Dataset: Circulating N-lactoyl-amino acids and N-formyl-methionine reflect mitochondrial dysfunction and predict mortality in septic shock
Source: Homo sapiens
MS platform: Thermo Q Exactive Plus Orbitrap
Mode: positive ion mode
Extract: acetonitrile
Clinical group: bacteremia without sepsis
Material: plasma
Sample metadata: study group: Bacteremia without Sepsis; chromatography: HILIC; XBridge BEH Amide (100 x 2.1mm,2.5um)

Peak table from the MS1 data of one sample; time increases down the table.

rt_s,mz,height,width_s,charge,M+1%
402,176.055,2.7e5,8,-,-
402,74.060,2.4e5,7,-,-
402,85.076,2.3e5,8,-,-
402,77.799,2.1e5,7,-,-
402,101.047,1.7e5,6,-,-
403,507.055,9.1e5,6,-,-
403,175.031,7.8e5,6,-,-
403,498.060,7.6e5,5,-,-
403,339.035,7.0e5,6,-,-
403,390.082,6.1e5,6,-,-
403,328.081,5.4e5,7,-,-
403,82.759,4.7e5,7,-,-
403,83.060,3.9e5,20,-,-
403,205.082,2.9e5,12,-,-
403,292.763,2.6e5,7,-,-
403,140.002,2.4e5,7,-,-
403,217.082,1.7e5,16,-,-
403,279.160,1.6e5,9,-,-
405,369.001,2.8e5,16,-,-
405,134.045,1.8e5,10,-,-
405,125.986,1.8e5,6,-,-
405,120.011,1.7e5,10,-,-
406,683.064,6.9e5,10,-,-
407,315.105,7.5e5,8,-,-
407,332.057,6.6e5,8,-,-
407,393.057,6.1e5,13,-,-
407,351.013,4.5e5,15,-,-
407,315.110,4.2e5,6,-,-
407,114.066,2.7e5,102,-,-
407,315.045,2.5e5,8,-,-
407,316.102,1.9e5,8,-,-
407,315.039,1.5e5,8,-,-
407,407.214,1.4e5,8,-,-
407,372.101,1.4e5,7,-,-
407,315.121,1.3e5,9,-,-
407,145.097,8.3e4,14,-,-
407,203.067,7.0e4,5,-,-
407,79.019,5.9e4,7,-,-
408,317.056,3.5e5,263,-,-
408,667.100,3.4e5,11,-,-
408,629.153,2.3e5,8,-,-
408,85.040,2.2e5,121,-,-
408,705.046,1.6e5,12,-,-
408,72.081,1.5e5,48,-,-
408,315.273,1.4e5,8,-,-
408,256.300,1.3e5,178,-,-
408,338.065,1.0e5,16,-,-
408,937.205,9.9e4,4,-,-
408,997.136,9.3e4,9,-,-
408,229.118,7.0e4,13,-,-
408,276.119,4.9e4,11,-,-
409,375.008,8.0e5,17,-,-
409,80.050,4.0e5,101,-,-
409,128.953,3.9e5,6,-,-
409,315.116,2.2e5,7,-,-
409,315.022,1.4e5,6,-,-
409,689.082,1.3e5,16,-,-
409,337.049,1.3e5,14,-,-
409,309.093,1.1e5,5,-,-
409,203.103,1.0e5,12,-,-
409,651.135,9.5e4,12,-,-
409,250.111,9.5e4,12,-,-
409,408.180,8.7e4,14,-,-
409,312.156,7.1e4,5,-,-
409,315.029,6.7e4,7,-,-
409,364.142,6.5e4,13,-,-
409,152.071,6.0e4,86,-,-
409,175.071,5.5e4,13,-,-
409,92.037,5.3e4,8,-,-
409,314.704,5.1e4,6,-,-
409,154.061,4.9e4,47,-,-
409,981.169,4.7e4,10,-,-
409,286.104,4.4e4,11,-,-
410,75.055,3.4e5,8,-,-
410,337.143,2.1e5,17,-,-
410,276.196,1.1e5,265,-,-
410,355.113,9.4e4,5,-,-
410,188.092,6.5e4,12,-,-
410,130.159,5.7e4,273,-,-
410,721.018,2.9e4,11,-,-
411,346.020,5.1e5,17,-,-
411,74.097,3.1e5,104,-,-
411,451.203,2.5e5,7,-,-
411,323.181,2.1e5,6,-,-
411,315.159,1.1e5,7,-,-
411,711.063,9.1e4,13,-,-
411,749.011,6.0e4,11,-,-
411,318.060,4.4e4,138,-,-
411,755.027,4.0e4,12,-,-
411,153.159,3.9e4,16,-,-
411,586.196,3.8e4,6,-,-
411,225.085,3.4e4,6,-,-
411,116.082,3.3e4,349,-,-
411,230.096,3.0e4,18,-,-
413,191.103,5.2e5,37,1,10
413,347.017,4.3e5,13,1,13
413,473.149,4.1e5,5,-,-
413,396.990,2.6e5,16,-,-
413,451.167,2.0e5,5,-,-
413,329.201,1.7e5,5,-,-
